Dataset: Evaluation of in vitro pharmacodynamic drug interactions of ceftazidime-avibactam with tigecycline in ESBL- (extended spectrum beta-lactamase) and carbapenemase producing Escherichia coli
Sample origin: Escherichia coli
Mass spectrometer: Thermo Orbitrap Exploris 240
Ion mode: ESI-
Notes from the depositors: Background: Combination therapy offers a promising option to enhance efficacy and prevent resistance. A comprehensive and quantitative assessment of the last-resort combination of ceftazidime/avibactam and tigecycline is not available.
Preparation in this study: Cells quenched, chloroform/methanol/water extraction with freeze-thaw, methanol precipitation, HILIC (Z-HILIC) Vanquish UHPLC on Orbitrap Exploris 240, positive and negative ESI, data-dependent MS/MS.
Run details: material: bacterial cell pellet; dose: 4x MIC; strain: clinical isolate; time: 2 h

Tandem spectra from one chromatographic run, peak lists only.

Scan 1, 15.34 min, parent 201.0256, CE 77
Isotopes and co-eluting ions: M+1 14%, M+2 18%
52.530 5
52.790 5
55.757 5
56.303 6
59.014 100
95.043 5
127.562 6
132.552 4
201.025 5

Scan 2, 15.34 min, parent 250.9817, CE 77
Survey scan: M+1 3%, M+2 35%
53.055 84
56.050 73
107.113 73
196.885 100

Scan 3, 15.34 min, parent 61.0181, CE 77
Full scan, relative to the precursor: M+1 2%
61.018 100

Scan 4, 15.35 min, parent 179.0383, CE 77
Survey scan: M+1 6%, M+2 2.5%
65.023 82
70.494 74
74.599 65
85.459 67
108.218 84
121.022 83
136.099 100
155.497 71

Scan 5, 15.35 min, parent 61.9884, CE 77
45.994 7
61.988 100

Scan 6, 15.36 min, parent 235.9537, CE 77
59.014 100
61.988 80
104.954 69
150.053 65
209.089 72

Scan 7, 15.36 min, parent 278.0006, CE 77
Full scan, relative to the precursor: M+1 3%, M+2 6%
52.427 79
58.245 93
79.539 90
96.334 89
126.474 85
140.895 100

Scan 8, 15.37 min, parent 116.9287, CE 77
65.888 2
73.030 9
99.926 34
116.929 100

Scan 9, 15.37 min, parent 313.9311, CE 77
58.040 12
61.988 100
80.966 11
178.971 11
225.262 11
304.818 11

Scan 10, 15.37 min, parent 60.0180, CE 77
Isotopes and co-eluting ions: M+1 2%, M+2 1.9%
60.017 100

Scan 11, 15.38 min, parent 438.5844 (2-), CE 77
96.969 79
102.056 31
111.020 62
128.036 100
158.925 84
272.958 38
289.104 43
323.028 63
384.984 42
402.995 46

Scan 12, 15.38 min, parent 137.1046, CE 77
54.931 12
68.008 14
94.981 17
99.926 16
118.061 13
119.018 19
126.090 13
137.105 100

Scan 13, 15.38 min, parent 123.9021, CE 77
45.708 10
49.010 9
123.902 100

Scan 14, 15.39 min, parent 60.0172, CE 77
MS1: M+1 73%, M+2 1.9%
60.017 100

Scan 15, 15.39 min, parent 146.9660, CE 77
45.994 5
59.021 3
61.988 100
66.990 2
70.006 2
73.089 2
87.009 2

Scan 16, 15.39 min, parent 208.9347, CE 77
47.890 88
49.835 82
59.119 91
62.202 85
86.686 88
123.643 100

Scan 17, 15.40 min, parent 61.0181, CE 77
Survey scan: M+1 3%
61.018 100

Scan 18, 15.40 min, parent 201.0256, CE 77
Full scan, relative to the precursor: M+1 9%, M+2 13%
59.014 100
132.027 5
157.037 8
201.027 5

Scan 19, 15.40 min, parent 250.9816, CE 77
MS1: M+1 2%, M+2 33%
67.340 85
70.121 83
135.675 100

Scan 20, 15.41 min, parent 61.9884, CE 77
45.994 6
61.988 100

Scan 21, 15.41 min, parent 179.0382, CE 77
112.855 40
136.100 100
144.138 46
167.824 44

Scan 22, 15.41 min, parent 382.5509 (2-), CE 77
85.014 52
134.047 100
136.269 50
166.368 60
399.949 53
678.662 56

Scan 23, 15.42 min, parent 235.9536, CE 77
54.363 92
58.763 83
59.014 90
61.181 82
61.988 100
62.484 91
65.451 86
73.294 77
136.118 81
162.480 80

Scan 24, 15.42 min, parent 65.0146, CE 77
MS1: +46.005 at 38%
65.015 100

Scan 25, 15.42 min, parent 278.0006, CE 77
50.073 63
61.989 100
97.101 65
212.255 76
271.171 77

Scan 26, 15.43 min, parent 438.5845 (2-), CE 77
96.970 47
111.020 44
128.035 72
158.926 100
160.062 26
272.957 38
289.105 37
323.030 57
384.986 27
402.994 51

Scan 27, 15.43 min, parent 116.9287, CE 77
73.030 11
99.926 42
116.929 100

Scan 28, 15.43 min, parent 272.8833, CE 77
76.970 6
98.920 5
99.926 42
116.929 100
139.132 5
151.810 6
272.885 15

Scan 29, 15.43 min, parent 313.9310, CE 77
52.442 13
60.097 11
61.989 100
74.844 10
107.810 11
113.905 13

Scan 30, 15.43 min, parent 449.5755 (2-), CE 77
106.563 97
109.141 85
111.020 85
135.061 99
139.583 93
312.515 100
